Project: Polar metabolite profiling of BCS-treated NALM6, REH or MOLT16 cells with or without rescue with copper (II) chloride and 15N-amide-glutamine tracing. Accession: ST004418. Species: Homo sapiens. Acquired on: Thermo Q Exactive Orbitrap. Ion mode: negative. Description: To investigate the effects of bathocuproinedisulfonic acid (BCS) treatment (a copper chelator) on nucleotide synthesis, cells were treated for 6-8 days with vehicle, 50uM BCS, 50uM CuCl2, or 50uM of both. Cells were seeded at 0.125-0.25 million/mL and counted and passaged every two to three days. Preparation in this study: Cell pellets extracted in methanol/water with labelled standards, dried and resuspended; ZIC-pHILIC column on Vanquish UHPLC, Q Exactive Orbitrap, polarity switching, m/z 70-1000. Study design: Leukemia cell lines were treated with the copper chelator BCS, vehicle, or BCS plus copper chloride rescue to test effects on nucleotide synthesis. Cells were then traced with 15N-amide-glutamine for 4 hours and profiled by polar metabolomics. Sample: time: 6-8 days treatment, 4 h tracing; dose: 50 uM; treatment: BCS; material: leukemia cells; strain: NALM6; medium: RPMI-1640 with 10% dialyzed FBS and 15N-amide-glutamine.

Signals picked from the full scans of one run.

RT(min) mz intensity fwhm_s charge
3.92 153.008 1.5e6 41 -
3.92 229.017 8.3e5 10 -
3.92 259.963 7.5e5 4 -
3.92 258.016 6.9e5 4 -
3.92 205.983 6.0e5 9 -
3.92 260.091 5.8e5 7 -
3.94 152.984 1.4e6 7 -
3.94 263.972 9.7e5 6 -
3.94 155.964 7.7e5 32 -
3.94 218.991 7.7e5 9 -
3.94 307.126 7.5e5 4 -
3.94 201.997 7.5e5 6 -
3.94 259.094 7.1e5 4 -
3.94 395.759 5.8e5 10 -
3.97 138.992 1.7e6 6 -
3.97 307.003 1.6e6 6 -
3.97 153.990 1.5e6 19 -
3.97 183.001 1.3e6 23 -
3.97 215.988 1.2e6 9 -
3.97 92.014 8.7e5 6 -
3.97 229.975 7.6e5 6 -
3.97 291.950 6.8e5 4 -
3.97 383.951 6.6e5 31 -
3.97 302.015 6.2e5 4 -
3.97 384.944 6.2e5 6 -
3.99 176.019 1.1e6 10 -
4.01 259.967 6.4e5 4 -
4.02 138.993 2.2e6 10 -
4.02 185.962 1.3e6 9 -
4.02 152.940 8.2e5 17 -
4.02 364.991 7.9e5 6 -
4.02 230.996 6.2e5 7 -
4.04 310.986 3.3e5 7 -
4.04 307.003 1.8e6 6 -
4.04 152.973 1.1e6 9 -
4.04 302.967 9.6e5 7 -
4.04 306.844 9.5e5 10 -
4.04 247.978 7.6e5 9 -
4.04 394.878 6.8e5 6 -
4.06 138.982 2.0e6 10 -
4.06 200.984 1.6e6 6 -
4.06 198.987 1.1e6 12 -
4.09 277.990 1.6e6 7 -
4.09 198.015 1.3e6 9 -
4.11 241.975 1.8e6 5 -
4.11 380.986 1.6e6 7 -
4.11 176.985 1.6e6 13 -
4.16 257.956 1.8e6 7 -
4.16 200.014 1.5e6 12 -
4.16 175.983 1.5e6 12 -
4.16 258.024 1.5e6 12 -
4.16 87.996 1.4e6 9 -
4.16 247.978 1.1e6 7 -
4.16 259.874 9.0e5 15 -
4.19 128.966 1.8e6 9 -
4.19 394.764 1.8e6 3 -
4.19 139.030 1.6e6 25 -
4.19 416.948 1.1e6 41 -
4.19 259.869 1.0e6 17 -
4.21 261.991 1.8e6 9 -
4.21 139.024 1.7e6 17 -
4.21 215.988 1.7e6 6 -
4.21 138.983 1.7e6 6 -
4.21 259.963 1.7e6 6 -
4.21 140.992 1.4e6 16 -
4.21 260.089 1.0e6 3 -
4.21 236.969 9.3e5 4 -
4.23 259.970 1.9e6 8 -
4.23 293.968 1.6e6 6 -
4.23 812.921 1.1e6 7 -
4.23 230.996 8.6e5 16 -
4.26 310.978 9.9e5 15 -
4.26 150.003 9.8e5 6 -
4.26 302.015 8.0e5 19 -
4.26 263.972 7.5e5 4 -
4.28 258.020 1.8e6 9 -
4.28 257.939 1.6e6 12 -
4.28 76.748 7.1e5 6 -
4.31 141.986 1.8e6 13 -
4.31 306.842 1.3e6 18 -
4.31 201.997 1.1e6 7 -
4.31 114.970 1.1e6 6 -
4.31 302.967 9.3e5 6 -
4.33 258.012 1.7e6 6 -
4.33 178.988 1.6e6 16 -
4.33 147.016 1.4e6 10 -
4.33 199.991 1.3e6 6 -
4.33 259.867 1.2e6 6 -
4.36 200.014 1.8e6 9 -
4.36 262.977 1.3e6 6 -
4.36 243.991 1.0e6 11 -
4.38 229.999 1.8e6 13 -
4.38 139.031 1.8e6 7 -
4.38 247.978 1.6e6 12 -
4.38 275.014 1.4e6 7 -
4.38 260.093 1.3e6 9 -
4.38 307.128 1.1e6 26 -
4.40 198.015 1.4e6 6 -
4.40 217.983 1.2e6 6 -
4.40 259.965 8.7e5 17 -
